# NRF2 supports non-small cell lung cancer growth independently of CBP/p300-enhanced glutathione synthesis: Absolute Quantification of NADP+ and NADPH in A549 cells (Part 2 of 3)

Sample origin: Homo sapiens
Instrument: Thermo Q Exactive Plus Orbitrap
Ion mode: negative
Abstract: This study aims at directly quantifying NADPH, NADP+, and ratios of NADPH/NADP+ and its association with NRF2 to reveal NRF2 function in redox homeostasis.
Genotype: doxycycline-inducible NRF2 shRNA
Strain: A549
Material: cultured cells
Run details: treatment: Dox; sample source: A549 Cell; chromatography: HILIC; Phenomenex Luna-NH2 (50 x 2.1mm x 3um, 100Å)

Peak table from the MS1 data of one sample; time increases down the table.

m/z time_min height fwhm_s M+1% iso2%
432.265 0.73 1.6e5 2 - -
278.154 0.73 1.5e5 4 - -
180.034 0.73 1.1e5 5 - -
505.319 0.73 1.0e5 2 - -
186.039 0.74 1.8e6 5 - -
285.101 0.74 1.5e6 5 - -
193.054 0.74 1.0e6 6 - -
229.023 0.74 5.2e5 4 - -
172.080 0.74 2.3e5 3 - -
597.377 0.74 1.6e5 3 - -
251.032 0.74 1.6e5 3 - -
519.297 0.74 1.4e5 4 - -
299.098 0.74 8.1e5 3 - -
128.036 0.74 6.6e5 5 - -
272.086 0.74 6.4e5 3 - -
199.034 0.74 6.1e5 4 - -
513.308 0.74 5.2e5 5 29 -
467.302 0.74 4.4e5 5 - -
357.134 0.74 4.1e5 3 - -
147.066 0.74 3.8e5 8 - -
278.043 0.74 3.6e5 5 - -
537.345 0.74 3.6e5 6 - -
477.287 0.74 3.5e5 6 - -
227.101 0.74 3.2e5 6 - -
268.041 0.74 2.8e5 4 - -
322.113 0.74 2.7e5 2 - -
211.064 0.74 2.5e5 6 - -
125.005 0.74 2.5e5 7 - -
481.318 0.74 2.5e5 5 - -
483.298 0.74 2.4e5 5 - -
235.031 0.74 2.4e5 10 - -
551.324 0.74 2.3e5 6 - -
259.112 0.74 2.0e5 4 - -
257.047 0.74 1.9e5 4 - -
270.102 0.74 1.8e5 4 - -
480.286 0.74 1.7e5 6 - -
202.027 0.74 1.5e5 5 - -
581.334 0.74 1.5e5 6 - -
526.311 0.74 1.4e5 2 - -
538.999 0.74 1.3e5 12 - -
